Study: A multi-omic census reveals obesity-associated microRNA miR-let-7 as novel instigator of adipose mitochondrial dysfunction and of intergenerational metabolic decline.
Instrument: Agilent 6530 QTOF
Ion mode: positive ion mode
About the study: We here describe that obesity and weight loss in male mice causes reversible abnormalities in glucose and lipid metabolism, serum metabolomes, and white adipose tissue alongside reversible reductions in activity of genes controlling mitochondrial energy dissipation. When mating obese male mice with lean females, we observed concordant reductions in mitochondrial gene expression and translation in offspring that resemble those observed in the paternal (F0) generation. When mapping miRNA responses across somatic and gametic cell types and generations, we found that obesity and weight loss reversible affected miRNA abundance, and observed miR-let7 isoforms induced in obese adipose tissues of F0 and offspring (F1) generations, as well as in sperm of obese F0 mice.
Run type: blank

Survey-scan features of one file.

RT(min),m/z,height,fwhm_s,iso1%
9.71,123.966,1.1e3,13,-
9.71,250.971,1.0e3,3,-
9.71,314.851,1.0e3,7,-
9.71,137.965,1.1e3,21,-
9.71,116.976,9.5e2,5,-
9.71,255.938,8.7e2,4,-
9.72,113.963,2.8e3,14,-
9.72,126.971,1.1e3,3,-
9.72,258.886,2.4e3,5,-
9.72,87.510,1.1e3,7,-
9.72,117.934,7.8e2,2,-
9.72,176.972,7.7e2,3,-
9.73,244.871,8.4e2,2,-
9.73,152.476,7.5e2,4,-
9.73,152.478,8.7e2,9,-
9.74,318.886,2.9e3,4,-
9.74,100.932,1.7e3,4,-
9.74,279.859,1.5e3,5,-
9.74,156.968,1.3e3,8,-
9.74,303.898,7.3e2,2,-
9.74,108.962,3.5e3,14,-
9.74,90.903,1.8e3,3,-
9.74,42.034,1.6e3,13,-
9.74,129.935,1.0e3,3,-
9.74,310.857,9.6e2,2,-
9.74,117.937,7.5e2,2,-
9.75,320.885,1.4e3,3,-
9.75,170.962,1.4e3,4,-
9.75,294.865,1.3e3,2,-
9.75,118.910,9.9e2,3,-
9.75,236.833,7.3e2,3,-
9.75,171.957,7.2e2,3,-
9.76,67.935,1.2e3,12,-
9.76,133.970,1.1e3,3,-
9.76,129.932,7.8e2,3,-
9.77,72.938,2.7e3,17,-
9.77,140.992,1.6e3,5,-
9.77,92.501,1.0e3,2,-
9.77,303.892,8.5e2,3,-
9.77,110.969,7.6e2,2,-
9.77,288.897,1.6e3,6,-
9.77,299.911,1.5e3,5,-
9.77,129.014,1.2e3,6,-
9.77,295.883,8.3e2,4,-
9.77,195.123,7.8e2,3,-
9.77,176.971,7.6e2,12,-
9.78,258.886,2.2e3,6,-
9.78,112.957,2.2e3,10,-
9.78,150.988,1.1e3,10,-
9.78,171.990,8.4e2,6,-
9.78,136.059,7.2e2,4,-
9.78,241.883,2.8e3,5,-
9.78,282.911,2.0e3,5,-
9.78,201.980,1.3e3,8,-
9.79,144.037,8.6e2,8,-
9.79,924.014,1.3e3,14,-
9.79,100.156,1.2e3,5,-
9.79,286.900,7.6e2,2,-
9.82,247.944,1.9e3,18,-
9.83,110.015,2.5e3,12,-
9.83,209.946,1.1e3,6,-
9.83,133.973,9.0e2,8,-
9.84,199.985,2.3e3,7,-
9.84,363.787,7.6e2,4,-
9.85,140.962,1.7e3,8,-
9.85,151.949,1.0e3,5,-
9.86,117.937,9.8e2,4,-
9.89,100.939,8.3e2,3,-
9.90,304.895,8.8e2,2,-
9.90,288.894,7.6e2,3,-
9.92,178.124,8.1e2,5,-
9.92,98.972,8.0e2,5,-
9.93,124.964,8.0e2,11,-
9.93,95.969,7.3e2,3,-
9.94,156.967,1.3e3,12,-
9.94,153.970,9.2e2,2,-
9.94,140.967,1.3e3,3,-
9.94,236.937,1.1e3,7,-
9.95,230.893,8.8e2,4,-
9.96,100.155,9.2e2,3,-
9.96,123.051,7.3e2,3,-
